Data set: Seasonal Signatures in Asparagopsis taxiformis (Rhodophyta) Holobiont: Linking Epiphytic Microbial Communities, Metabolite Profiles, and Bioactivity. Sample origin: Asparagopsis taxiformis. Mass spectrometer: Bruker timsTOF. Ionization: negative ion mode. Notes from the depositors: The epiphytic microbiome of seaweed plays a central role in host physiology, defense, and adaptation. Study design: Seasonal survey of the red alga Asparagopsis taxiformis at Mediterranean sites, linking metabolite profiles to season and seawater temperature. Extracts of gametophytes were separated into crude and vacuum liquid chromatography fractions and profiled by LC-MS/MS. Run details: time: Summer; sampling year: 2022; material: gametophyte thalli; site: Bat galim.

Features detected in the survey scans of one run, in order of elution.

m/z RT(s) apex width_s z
555.096 597 2.4e3 9 -
641.017 597 2.3e3 9 -
635.023 597 2.2e3 9 -
620.297 597 1.8e3 13 -
703.299 597 1.2e3 9 -
649.300 599 1.8e3 19 -
537.388 599 1.2e3 13 -
465.309 601 2.6e3 99 -
864.521 601 1.2e3 19 -
505.389 603 3.1e3 15 -
551.395 603 2.7e3 9 -
928.765 603 2.7e3 9 -
804.848 603 2.6e3 11 -
871.324 603 2.4e3 22 -
457.209 603 2.1e3 22 -
587.238 603 1.6e3 15 -
930.764 605 2.4e3 9 -
908.785 605 1.5e3 8 -
547.045 607 3.4e3 9 -
674.957 607 2.7e3 15 -
549.041 608 2.6e3 11 -
676.954 608 2.1e3 13 -
221.155 610 3.8e3 11 -
583.882 610 2.7e3 20 -
332.729 610 2.2e3 73 -
326.271 610 2.0e3 8 -
550.380 610 1.8e3 15 -
441.263 614 4.1e3 46 -
626.272 614 3.8e3 11 -
734.310 614 3.6e3 9 -
406.289 614 2.3e3 62 -
334.727 614 2.0e3 78 -
505.353 614 1.5e3 17 -
664.523 616 1.3e3 21 -
378.297 618 1.4e3 15 -
960.774 618 1.3e3 7 -
556.268 620 1.7e3 37 -
476.339 621 3.2e3 8 -
710.914 621 2.9e3 9 -
367.358 621 2.8e3 20 -
964.723 621 2.6e3 9 -
1000.700 621 2.3e3 8 -
708.917 621 1.9e3 13 -
407.316 623 3.1e3 9 -
597.489 623 3.0e3 39 -
651.521 623 2.2e3 41 -
135.895 623 2.2e3 48 -
714.340 623 1.6e3 13 -
343.267 623 1.3e3 11 -
495.442 627 2.6e3 11 -
836.892 627 1.7e3 7 -
536.295 627 1.5e3 9 -
798.918 627 1.4e3 8 -
332.296 629 4.1e3 16 -
496.283 629 4.1e3 16 1
507.370 629 3.3e3 13 -
679.277 629 2.9e3 68 1
641.306 629 1.8e3 20 -
484.305 629 1.6e3 11 -
598.493 629 1.5e3 26 -
305.004 629 1.5e3 11 -
456.271 629 1.4e3 7 -
477.280 629 1.3e3 9 -
678.278 631 3.7e3 16 -
188.906 631 3.7e3 55 -
597.898 631 1.9e3 18 -
549.060 633 3.8e3 9 -
842.839 633 3.5e3 9 -
551.057 633 2.9e3 7 -
676.972 633 2.7e3 9 -
678.969 633 2.5e3 14 -
607.384 633 2.0e3 11 -
236.106 633 1.4e3 35 -
365.265 634 3.1e3 37 -
571.336 634 2.2e3 12 -
855.331 636 3.3e3 18 -
662.328 636 2.8e3 9 -
100.988 636 1.8e3 68 -
218.831 636 1.6e3 65 -
463.343 636 1.4e3 7 -
367.262 636 1.3e3 9 -
282.253 636 1.3e3 13 -
633.287 638 1.7e3 62 -
214.835 638 1.6e3 74 -
269.285 638 1.2e3 16 -
591.463 640 3.8e3 109 -
665.490 640 1.9e3 86 -
631.290 640 1.4e3 26 -
834.681 640 1.3e3 18 -
691.581 642 3.4e3 72 -
339.327 642 3.0e3 15 -
127.002 642 2.8e3 60 -
352.205 642 1.3e3 28 -
170.845 642 1.2e3 17 -
307.196 643 3.6e3 82 -
726.260 643 3.6e3 11 -
503.374 643 3.4e3 9 -
750.305 643 2.5e3 14 -
445.354 645 3.8e3 9 -
423.421 645 2.3e3 61 -
